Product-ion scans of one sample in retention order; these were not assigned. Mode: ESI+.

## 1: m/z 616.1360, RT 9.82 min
147.0671 (29), 167.0521 (41), 168.0547 (30), 169.0579 (44), 223.0820 (29), 226.0433 (20), 239.0921 (56), 240.0874 (24), 241.0948 (100), 268.9993 (21), 272.9761 (20), 285.0099 (32), 286.0035 (42), 287.0138 (27), 288.0084 (33), 299.0611 (35), 300.0613 (57), 301.0623 (97), 302.0575 (32), 303.0512 (19), 305.0236 (20), 347.9670 (19), 355.0677 (43), 356.0670 (97), 357.0505 (80), 358.0616 (53), 359.0719 (54), 375.0756 (19), 378.0613 (17), 418.0392 (17), 421.0014 (41), 421.9883 (30), 422.9976 (26), 613.4090 (28), 613.4998 (38), 614.5789 (20)

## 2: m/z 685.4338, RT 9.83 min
615.4954 (1), 685.4339 (100)

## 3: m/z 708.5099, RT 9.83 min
184.0687 (3), 200.9506 (3), 383.1438 (3), 439.2002 (19), 440.2022 (4), 495.2667 (88), 496.2646 (22), 497.2659 (6), 551.1609 (3), 551.3262 (100), 552.3293 (40), 553.3334 (8), 607.2289 (3), 607.3912 (64), 608.3865 (31), 609.3509 (4), 609.3847 (4), 609.4109 (5), 639.4924 (12), 640.4642 (5), 640.5084 (7), 663.4522 (52), 664.4598 (21), 665.4453 (7), 705.4854 (2), 705.5438 (4), 706.5349 (4), 708.5050 (9)

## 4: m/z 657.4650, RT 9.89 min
125.1307 (4), 135.0067 (5), 158.9702 (4), 193.0899 (4), 226.9548 (4), 232.0766 (4), 285.2395 (6), 301.2094 (4), 319.2762 (4), 333.2312 (4), 364.2593 (4), 558.3325 (4), 575.6910 (4), 587.4694 (4), 588.4473 (11), 588.5342 (37), 589.3740 (8), 589.4750 (100), 590.4797 (38), 590.5454 (6), 591.4760 (10), 592.4548 (4), 627.3969 (4), 641.5126 (8), 654.4875 (4), 655.4632 (4), 655.5406 (16)

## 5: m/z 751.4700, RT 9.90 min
120.0953 (5), 125.0065 (6), 125.0651 (5), 135.0139 (5), 184.0767 (7), 197.1347 (5), 204.1702 (5), 216.9195 (5), 283.1522 (5), 301.1342 (5), 327.1849 (6), 339.2726 (5), 352.8049 (5), 473.3117 (6), 547.4150 (6), 551.2803 (6), 552.3187 (5), 614.5433 (9), 615.3608 (6), 615.5013 (100), 616.4055 (7), 616.5002 (31), 617.5046 (13), 626.5347 (7), 647.2191 (5), 685.3315 (5), 685.4437 (27), 686.4565 (5), 687.4818 (5), 689.5345 (8), 694.5881 (6), 717.6515 (6), 747.5812 (10), 748.5455 (8), 749.5307 (28), 749.6629 (5)

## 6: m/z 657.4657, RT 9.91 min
313.2722 (5), 325.2694 (4), 403.2333 (5), 432.3900 (5), 475.3170 (4), 587.5023 (11), 588.5380 (62), 589.3916 (9), 589.4832 (100), 590.4864 (24), 591.5007 (8), 641.5411 (6), 654.5327 (5), 655.4769 (9), 655.5638 (11), 655.6323 (4)

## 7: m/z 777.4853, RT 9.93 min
135.0078 (5), 151.1509 (6), 158.9626 (10), 184.0772 (16), 267.1191 (4), 301.2151 (6), 327.3042 (5), 351.1689 (4), 355.0697 (4), 375.2499 (4), 463.3043 (4), 473.3738 (5), 495.2684 (5), 599.5280 (5), 633.5270 (4), 639.5159 (10), 640.5042 (8), 641.4285 (9), 641.5118 (100), 642.5131 (37), 643.5171 (15), 645.4667 (5), 653.5057 (5), 705.4736 (5), 715.4379 (5), 715.5142 (4), 715.5524 (7), 715.5969 (5), 716.5928 (5), 717.5461 (5), 773.5236 (5), 773.6012 (7), 774.5563 (7), 774.6049 (12), 775.5515 (28), 775.6136 (18)

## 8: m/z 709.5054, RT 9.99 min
226.9505 (5), 255.2310 (3), 303.2390 (3), 373.2019 (3), 439.2008 (9), 495.2674 (25), 496.2211 (3), 496.2733 (7), 551.3270 (27), 552.3337 (9), 553.2968 (3), 553.3239 (5), 554.3461 (4), 577.4812 (4), 607.3156 (5), 607.3705 (17), 608.3935 (13), 639.4292 (3), 639.5023 (4), 640.4709 (4), 640.5159 (4), 640.5591 (4), 641.5126 (100), 642.5135 (41), 643.4569 (4), 643.5167 (8), 663.4396 (13), 664.3992 (4), 664.4732 (3), 706.4204 (3), 706.5582 (7), 706.6015 (8), 707.4637 (7), 707.5217 (5), 707.5705 (8), 709.5101 (9)

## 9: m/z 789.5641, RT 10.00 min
95.0949 (7), 124.9848 (6), 158.9653 (15), 167.0663 (9), 184.0792 (11), 195.1075 (7), 199.1490 (6), 206.1126 (6), 226.9555 (17), 239.2364 (5), 253.0771 (6), 448.9477 (6), 461.3184 (13), 462.3204 (5), 531.3350 (6), 533.3055 (19), 534.3329 (9), 542.4944 (7), 551.5148 (5), 623.5156 (6), 645.4243 (6), 645.4952 (18), 646.4827 (7), 646.5151 (7), 649.5231 (5), 653.4990 (8), 666.4935 (6), 717.5577 (6), 718.5576 (9), 725.5522 (7), 785.5549 (7), 786.5099 (6), 786.5497 (12), 786.5964 (12), 787.6017 (35), 789.5675 (100)

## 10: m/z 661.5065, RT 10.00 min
111.1251 (8), 187.0497 (6), 211.2097 (11), 223.0925 (6), 251.1370 (8), 270.9843 (6), 283.2680 (11), 319.1912 (6), 363.2857 (7), 383.2843 (6), 384.2732 (8), 405.2454 (15), 406.2477 (6), 433.2903 (13), 439.2024 (6), 495.2613 (10), 523.4820 (29), 524.4567 (12), 525.4737 (7), 545.4625 (11), 546.4581 (20), 547.4288 (7), 551.3003 (8), 557.4648 (8), 559.4664 (6), 561.4376 (6), 589.4667 (6), 591.5034 (9), 627.6188 (6), 657.5563 (7), 658.4770 (7), 658.5564 (10), 658.5999 (9), 659.4639 (9), 659.5440 (58), 661.5109 (100)

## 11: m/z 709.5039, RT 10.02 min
223.1322 (5), 255.2206 (6), 297.1336 (6), 301.2145 (14), 337.2640 (6), 397.2349 (6), 439.1935 (9), 461.1205 (5), 495.2285 (15), 495.2724 (31), 496.2759 (16), 504.4419 (6), 528.4436 (7), 542.5099 (6), 551.3321 (28), 552.3317 (9), 573.4510 (6), 607.2794 (6), 607.3892 (27), 608.3761 (18), 609.3619 (14), 639.4222 (5), 641.5125 (100), 642.3074 (5), 642.4582 (26), 642.5113 (63), 643.5264 (13), 663.4441 (18), 664.4519 (8), 665.4331 (6), 705.5280 (7), 705.6095 (11), 706.5012 (5), 706.5438 (9), 707.5224 (5), 707.5856 (10)

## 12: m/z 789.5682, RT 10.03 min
95.0916 (8), 125.1016 (6), 134.0858 (7), 139.0382 (6), 147.1202 (7), 158.9563 (7), 167.0715 (6), 184.0754 (20), 194.0836 (8), 211.0704 (6), 226.9554 (10), 238.0810 (9), 270.9815 (6), 395.2899 (6), 461.2997 (6), 463.2812 (7), 589.4896 (6), 623.5163 (7), 645.4886 (15), 653.5080 (21), 657.5295 (7), 658.5282 (7), 666.4742 (8), 717.5254 (18), 717.5760 (7), 718.5497 (24), 719.5072 (9), 721.4420 (8), 725.5725 (7), 727.5244 (6), 786.5156 (7), 786.6036 (7), 787.4540 (9), 787.5240 (8), 787.5864 (40), 789.5682 (100)

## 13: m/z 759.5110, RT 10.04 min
101.0824 (7), 124.0768 (7), 133.1010 (7), 139.0397 (8), 158.9702 (8), 183.0485 (7), 184.0791 (19), 209.1129 (11), 216.9244 (16), 226.9503 (22), 237.1171 (8), 351.2256 (9), 352.9019 (7), 390.1938 (7), 421.9996 (6), 505.3272 (8), 555.4210 (9), 556.4482 (6), 625.4038 (6), 641.5090 (6), 643.5322 (6), 659.5336 (10), 687.4813 (7), 688.5289 (9), 689.5103 (12), 691.5320 (100), 692.5328 (48), 693.5325 (20), 694.5355 (10), 694.5982 (16), 701.5269 (15), 716.5841 (7), 756.5085 (7), 756.5936 (14), 757.5245 (15), 757.6129 (29)

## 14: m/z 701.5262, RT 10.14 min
117.0088 (5), 121.1022 (7), 135.1214 (8), 153.0516 (9), 158.9692 (22), 175.1368 (5), 184.0762 (72), 219.2127 (7), 226.8939 (6), 226.9549 (100), 292.1949 (5), 294.9446 (8), 321.2224 (5), 322.2442 (5), 334.1876 (6), 362.9201 (16), 430.9174 (5), 430.9405 (6), 445.2830 (6), 445.3222 (6), 446.3000 (7), 447.2844 (8), 473.3285 (7), 549.4874 (7), 550.5008 (8), 571.4774 (15), 572.4687 (5), 630.5150 (6), 632.5267 (8), 632.5623 (11), 634.5132 (6), 634.5786 (8), 698.6570 (7), 699.4529 (9), 699.4890 (10), 699.5571 (19)

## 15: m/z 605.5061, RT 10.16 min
135.0034 (4), 200.9583 (23), 226.9258 (4), 235.0964 (4), 557.4398 (5), 602.5278 (15), 603.4301 (13), 603.5098 (25), 605.5128 (100)

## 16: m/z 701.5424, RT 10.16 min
104.1073 (6), 136.1139 (5), 149.1303 (5), 150.1397 (5), 153.0586 (6), 158.9668 (24), 184.0759 (100), 185.0822 (8), 226.9521 (54), 227.9579 (4), 245.9915 (4), 293.1406 (6), 328.9330 (4), 329.1897 (4), 362.9203 (7), 425.3358 (7), 433.2809 (5), 446.3044 (6), 447.2583 (5), 447.3081 (8), 473.3416 (5), 549.4850 (11), 550.4982 (5), 563.4467 (5), 563.4855 (4), 571.4679 (7), 573.2325 (4), 630.5037 (4), 632.5463 (7), 633.5203 (4), 643.7904 (4), 698.5551 (5), 698.6257 (4), 699.5413 (23), 699.6329 (6), 701.5379 (64)

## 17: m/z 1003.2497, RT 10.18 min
149.0500 (1), 158.9654 (1), 167.0586 (2), 223.0677 (3), 225.0473 (1), 226.9535 (3), 239.0899 (1), 285.0126 (2), 297.0816 (1), 299.0601 (5), 300.0594 (2), 301.0617 (3), 355.0676 (15), 356.0696 (7), 357.0305 (2), 357.0675 (6), 358.0675 (2), 359.0301 (6), 360.0215 (3), 361.0287 (4), 362.0319 (1), 371.0981 (8), 372.0994 (4), 373.0958 (3), 374.0793 (2), 375.0865 (1), 429.0885 (5), 430.0911 (5), 431.0878 (3), 432.0872 (1), 445.1220 (2), 446.1210 (2), 447.0905 (1), 504.1039 (1), 1001.6835 (1), 1003.2480 (100)

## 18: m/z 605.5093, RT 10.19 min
158.9651 (4), 200.9523 (8), 209.0608 (3), 602.5451 (10), 603.4435 (7), 603.5146 (16), 605.5103 (100)

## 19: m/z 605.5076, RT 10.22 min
197.0757 (4), 200.9313 (4), 200.9612 (5), 209.1061 (4), 237.1099 (3), 237.2362 (4), 276.2100 (4), 336.9238 (4), 602.3279 (4), 602.4697 (10), 602.5234 (11), 603.4396 (10), 603.4944 (26), 603.5370 (29), 605.5123 (100)

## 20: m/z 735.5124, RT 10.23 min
97.0764 (7), 135.0062 (7), 161.1330 (5), 184.0841 (7), 200.9460 (8), 209.1121 (9), 223.1373 (7), 226.9335 (7), 226.9532 (10), 239.0980 (7), 255.1126 (5), 270.9733 (11), 309.2133 (5), 341.2423 (6), 349.1826 (7), 354.2013 (5), 476.3328 (5), 477.3201 (8), 519.4113 (6), 602.4813 (6), 631.4992 (5), 667.4057 (14), 667.5289 (100), 668.5292 (35), 669.5247 (23), 714.6130 (5), 731.3751 (5), 731.5953 (9), 732.5732 (13), 733.4398 (5), 733.5645 (33)

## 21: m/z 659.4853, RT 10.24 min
209.1161 (4), 226.9526 (3), 228.1239 (3), 291.1145 (4), 293.1295 (4), 320.2574 (3), 445.3604 (2), 589.4782 (3), 591.4919 (100), 592.3303 (2), 592.5038 (28), 593.2516 (4), 593.4753 (6), 645.4321 (3), 656.5437 (5), 656.6100 (4), 657.3584 (4), 657.4775 (3), 657.5549 (10)

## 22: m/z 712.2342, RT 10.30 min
167.0693 (6), 168.0554 (5), 194.1194 (5), 218.1606 (4), 236.1775 (5), 327.2202 (7), 401.2565 (5), 412.3020 (5), 417.3338 (4), 418.9792 (5), 445.2984 (5), 461.2935 (5), 642.5166 (5), 643.5270 (100), 644.4285 (10), 644.5257 (43), 645.4860 (6), 645.5271 (9), 645.5535 (10), 675.5215 (6), 708.5669 (5), 709.5549 (5), 710.5587 (8), 710.6663 (5)

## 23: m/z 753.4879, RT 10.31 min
95.0921 (4), 102.1396 (3), 158.9460 (3), 158.9699 (3), 184.0688 (5), 226.9546 (5), 343.0441 (3), 447.3120 (4), 467.2625 (3), 481.3390 (3), 549.4852 (4), 617.3560 (4), 617.5093 (100), 618.4182 (6), 618.5143 (50), 619.5152 (8), 620.5057 (3), 681.4586 (3), 682.5406 (3), 686.4495 (5), 686.5894 (4), 686.6442 (9), 687.5551 (5), 687.6631 (10), 709.3922 (5), 749.5780 (3), 750.4188 (3), 750.5373 (3), 750.5776 (4), 751.4460 (4), 751.5520 (13)

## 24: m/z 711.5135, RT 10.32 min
203.1182 (2), 293.1635 (2), 319.2492 (2), 327.2216 (4), 361.2685 (3), 439.1890 (3), 456.3138 (2), 461.3161 (3), 495.2562 (3), 496.2693 (4), 549.4739 (3), 551.3198 (4), 552.3386 (2), 575.5054 (2), 641.4990 (3), 643.5237 (100), 644.5303 (44), 645.4600 (3), 645.5137 (8), 663.4827 (2), 708.5300 (3), 709.5015 (2), 709.5403 (4), 711.5030 (4)

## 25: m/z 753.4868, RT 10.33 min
95.0930 (4), 134.9565 (3), 135.0112 (5), 167.0703 (5), 184.0760 (10), 315.0075 (3), 389.1777 (3), 447.3096 (3), 447.3651 (4), 468.3360 (4), 572.5206 (4), 615.5377 (3), 616.5110 (6), 617.5026 (100), 618.3248 (4), 618.4511 (12), 618.5172 (27), 619.4915 (10), 619.5728 (4), 620.4990 (4), 649.4857 (3), 650.5203 (3), 686.4781 (4), 686.6407 (17), 687.5930 (4), 687.6529 (12), 749.5698 (5), 749.6125 (5), 750.5972 (7), 751.5041 (11), 751.5595 (21)

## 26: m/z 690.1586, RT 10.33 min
167.0604 (56), 184.0756 (22), 225.0446 (25), 226.0530 (23), 226.9599 (17), 227.0194 (23), 239.0890 (46), 240.0931 (22), 299.0518 (17), 300.0642 (17), 301.0149 (17), 301.0600 (17), 344.0211 (16), 355.0631 (17), 357.0555 (16), 358.0580 (22), 359.0137 (21), 359.0505 (16), 360.0013 (17), 360.0356 (45), 361.0252 (47), 362.0243 (17), 431.0891 (29), 618.4812 (29), 618.5137 (42), 619.5063 (35), 625.5137 (17), 686.5699 (20), 686.6207 (25), 687.4510 (39), 687.5537 (42), 687.6442 (39), 688.5517 (50), 688.5941 (36), 688.6522 (22), 690.1603 (100)

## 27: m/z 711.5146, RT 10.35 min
109.0938 (3), 135.0017 (3), 177.1716 (3), 401.2385 (3), 459.3082 (3), 487.3299 (3), 495.2686 (4), 507.2274 (3), 549.4862 (3), 550.4791 (3), 577.2780 (3), 641.4988 (5), 643.3845 (4), 643.4448 (13), 643.5267 (100), 644.3592 (3), 644.3936 (4), 644.5268 (44), 645.5366 (16), 646.5526 (4), 684.6387 (3), 708.5046 (3), 708.5565 (11), 709.1124 (4), 709.4573 (4), 709.5262 (6), 709.6046 (3), 711.5088 (4)

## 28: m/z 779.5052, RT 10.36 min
95.0859 (5), 107.0784 (5), 145.0930 (6), 153.0614 (7), 158.9663 (13), 159.9716 (8), 184.0336 (5), 184.0754 (28), 186.0808 (5), 198.1357 (5), 200.9484 (5), 201.0882 (5), 236.1214 (5), 241.1191 (6), 308.2051 (7), 309.2338 (5), 433.2871 (5), 461.2990 (5), 643.5211 (100), 644.5261 (61), 645.4525 (11), 645.5362 (15), 713.5433 (5), 715.5398 (7), 717.5577 (9), 719.5018 (6), 719.5375 (6), 745.6038 (5), 775.5856 (18), 775.6506 (7), 775.7009 (5), 776.5740 (11), 777.5373 (15), 777.5877 (28), 779.5040 (9)

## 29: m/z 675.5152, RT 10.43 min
123.1200 (12), 135.0038 (6), 139.0361 (13), 177.1390 (5), 200.9491 (10), 201.1655 (5), 222.2276 (5), 239.2166 (10), 265.1100 (7), 270.9759 (6), 307.1504 (100), 308.1543 (11), 313.2723 (5), 315.0139 (5), 336.9255 (5), 397.2952 (10), 419.2781 (14), 551.4642 (9), 551.5082 (25), 552.5054 (11), 553.5159 (7), 573.4482 (8), 573.4875 (12), 574.4589 (11), 574.5110 (11), 605.4971 (15), 606.5211 (13), 617.5153 (10), 618.4247 (6), 672.5014 (6), 672.5553 (10), 672.6010 (14), 673.4777 (12), 673.5251 (23), 673.5772 (49), 675.5059 (76)

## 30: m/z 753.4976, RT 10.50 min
117.0776 (4), 121.1020 (6), 130.0908 (5), 134.0201 (5), 179.0667 (5), 181.0819 (6), 184.0755 (9), 205.0518 (4), 205.0854 (16), 226.9478 (6), 231.0937 (8), 270.9760 (5), 301.2062 (10), 329.2388 (18), 369.2322 (5), 403.2659 (6), 451.3433 (5), 475.3506 (5), 497.3232 (8), 499.3112 (6), 551.4998 (4), 583.4807 (4), 616.5809 (5), 617.5083 (100), 618.5140 (13), 619.5015 (4), 620.5329 (6), 641.4951 (4), 686.3868 (5), 686.5707 (9), 686.6393 (13), 687.6520 (9), 689.5371 (10), 710.3587 (5), 750.5500 (5), 751.5589 (6)

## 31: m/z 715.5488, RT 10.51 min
109.1101 (5), 139.0379 (11), 140.0711 (5), 168.0639 (6), 182.0801 (4), 239.2425 (5), 411.2598 (4), 411.3128 (11), 433.2944 (7), 437.2647 (6), 437.3062 (8), 437.3349 (7), 459.3054 (20), 460.2982 (7), 577.5172 (15), 578.5155 (11), 585.5188 (5), 588.5433 (4), 597.5195 (6), 599.4929 (17), 615.4974 (4), 643.5253 (6), 644.4532 (7), 644.5049 (10), 644.5462 (16), 645.5236 (6), 646.5819 (6), 647.5001 (6), 647.5833 (6), 651.5137 (4), 671.5271 (6), 712.6608 (7), 713.4338 (4), 713.5272 (7), 713.5981 (21), 715.5498 (100)

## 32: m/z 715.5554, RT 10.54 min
121.1098 (3), 135.1174 (2), 139.0405 (12), 225.1026 (3), 226.9457 (4), 239.2004 (3), 239.2377 (3), 247.2301 (4), 247.2565 (3), 265.2580 (4), 267.0866 (2), 369.3383 (2), 394.2939 (3), 411.3111 (12), 412.3021 (3), 433.2852 (9), 437.3235 (3), 438.3272 (3), 439.3492 (2), 459.3051 (10), 460.2985 (2), 487.3381 (2), 576.4946 (3), 577.5137 (16), 578.5132 (4), 599.4244 (5), 599.4949 (5), 600.5123 (5), 601.5057 (4), 644.5090 (7), 645.5469 (4), 646.5533 (3), 712.5649 (4), 713.5231 (5), 713.6026 (12), 715.5539 (100)

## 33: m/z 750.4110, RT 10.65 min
117.0737 (2), 135.0026 (2), 184.0770 (7), 197.0733 (2), 216.9243 (3), 270.9687 (2), 616.4811 (3), 616.5630 (7), 617.5181 (7), 617.5615 (5), 653.2914 (2), 682.5424 (3), 693.3499 (3), 709.1729 (4), 709.3801 (100), 710.1721 (2), 710.2338 (4), 710.2986 (6), 710.3862 (48), 711.2097 (3), 711.3781 (48), 712.3690 (14), 713.3399 (4), 713.3947 (5), 746.5695 (3), 746.6058 (3), 747.5548 (3), 747.6086 (8), 748.5624 (4), 748.6006 (4)

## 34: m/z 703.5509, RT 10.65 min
109.1090 (5), 139.0451 (5), 153.0550 (13), 155.0356 (5), 158.9686 (23), 159.9631 (6), 162.0572 (5), 184.0747 (82), 196.0856 (5), 226.9565 (100), 227.9624 (5), 239.2397 (8), 268.8736 (5), 294.9265 (11), 333.1266 (5), 335.1529 (6), 335.1862 (9), 362.9308 (13), 419.2936 (10), 425.3388 (5), 426.3086 (5), 430.9124 (5), 447.3080 (12), 449.2803 (6), 551.5082 (8), 573.4479 (5), 573.4894 (11), 599.5015 (5), 632.5145 (8), 633.5291 (9), 682.5769 (5), 700.5735 (8), 701.3355 (6), 701.5561 (15), 701.6311 (10), 703.5609 (62)

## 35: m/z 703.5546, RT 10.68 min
99.0614 (4), 113.0626 (4), 153.0524 (3), 154.0601 (6), 158.9682 (26), 184.0775 (62), 185.0379 (3), 185.0777 (4), 226.9532 (100), 227.9615 (5), 239.2300 (6), 240.2440 (5), 246.0150 (3), 294.9356 (7), 335.1872 (6), 341.2984 (3), 362.9323 (8), 416.1397 (3), 425.3113 (6), 430.9148 (8), 445.2993 (4), 447.3116 (11), 448.3084 (5), 551.4944 (6), 565.5209 (3), 573.5043 (9), 574.5011 (4), 632.5314 (4), 633.2554 (3), 633.4762 (3), 683.5793 (5), 684.6423 (3), 700.5615 (4), 701.5564 (10), 701.6033 (17), 703.5541 (58)

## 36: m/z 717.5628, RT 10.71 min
109.1053 (10), 139.0438 (5), 158.9659 (5), 165.0584 (7), 165.1228 (4), 167.0708 (8), 169.0367 (6), 183.0707 (5), 195.0970 (8), 211.2066 (6), 226.9416 (4), 239.2336 (4), 244.9851 (4), 271.2042 (4), 380.9566 (6), 437.3003 (5), 438.3251 (5), 439.3423 (7), 455.3661 (4), 461.3203 (20), 462.3068 (8), 489.3563 (4), 551.5178 (10), 552.5103 (5), 573.4859 (6), 588.3503 (4), 599.4958 (6), 600.5067 (5), 651.5584 (5), 659.5279 (4), 714.5407 (5), 714.5825 (5), 714.6376 (6), 715.4745 (8), 715.5574 (57), 717.5665 (100)

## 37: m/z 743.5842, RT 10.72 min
109.1048 (19), 123.1252 (13), 165.0543 (34), 167.0647 (12), 189.9964 (11), 195.0994 (22), 196.1114 (11), 200.9563 (38), 226.9526 (34), 239.1014 (11), 268.9407 (12), 270.9770 (48), 336.9114 (13), 336.9327 (22), 406.9499 (11), 439.3218 (12), 461.3151 (20), 485.3124 (21), 487.3481 (10), 488.3271 (25), 489.3167 (16), 489.3610 (31), 491.3344 (12), 515.3307 (13), 551.5023 (15), 571.4592 (11), 577.4922 (12), 600.4847 (15), 604.5358 (17), 605.5164 (26), 672.5949 (13), 677.5265 (30), 678.5845 (28), 740.5881 (13), 741.4781 (20), 741.5603 (100)

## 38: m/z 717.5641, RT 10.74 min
95.0893 (4), 124.1287 (4), 148.0871 (6), 158.9666 (7), 167.0670 (7), 181.0836 (4), 226.9521 (17), 239.2426 (4), 243.9436 (4), 244.9744 (7), 284.2230 (4), 433.2886 (10), 434.2985 (7), 439.2745 (4), 439.3438 (12), 440.3574 (4), 448.1674 (4), 448.9158 (5), 461.2527 (4), 461.3312 (14), 463.2846 (4), 551.4822 (14), 552.4460 (4), 552.5121 (4), 573.4822 (13), 577.4927 (4), 600.5198 (4), 608.6998 (4), 653.5287 (7), 685.5792 (4), 713.5767 (5), 714.5120 (5), 714.5731 (7), 714.6355 (7), 715.5502 (31), 717.5638 (100)

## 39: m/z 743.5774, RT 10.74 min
135.0006 (7), 158.9695 (5), 167.0658 (9), 191.0714 (11), 195.0798 (6), 200.9509 (24), 201.9505 (5), 202.9625 (6), 213.1147 (5), 226.9509 (6), 270.9614 (9), 270.9897 (10), 291.1809 (5), 319.2311 (5), 404.9001 (5), 438.3131 (5), 461.3216 (14), 463.3526 (5), 487.3027 (8), 487.3410 (8), 489.3066 (9), 549.4798 (4), 550.4529 (4), 551.5007 (6), 578.5286 (4), 599.5098 (5), 600.5286 (7), 605.4963 (6), 606.4948 (5), 674.6355 (6), 677.4971 (5), 679.5787 (8), 740.5461 (7), 740.6290 (9), 741.5660 (26), 743.5695 (100)

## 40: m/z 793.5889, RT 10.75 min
95.0792 (5), 167.0703 (12), 176.0781 (6), 184.0807 (12), 201.1092 (10), 216.9237 (8), 226.9201 (8), 226.9571 (17), 270.9708 (8), 314.9909 (6), 341.3073 (15), 342.3043 (6), 382.9345 (5), 420.2626 (7), 421.2891 (9), 467.3723 (12), 489.3450 (11), 507.2812 (6), 509.3145 (16), 542.4422 (5), 649.5376 (7), 657.4702 (6), 657.5491 (6), 660.5370 (6), 666.4771 (8), 667.4885 (9), 688.5393 (6), 722.5529 (5), 722.6213 (22), 723.6190 (16), 724.6409 (7), 725.5672 (14), 759.6620 (5), 790.6269 (9), 791.6071 (16), 793.5922 (100)

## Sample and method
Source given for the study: animalia
Acquired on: maXis
Preparation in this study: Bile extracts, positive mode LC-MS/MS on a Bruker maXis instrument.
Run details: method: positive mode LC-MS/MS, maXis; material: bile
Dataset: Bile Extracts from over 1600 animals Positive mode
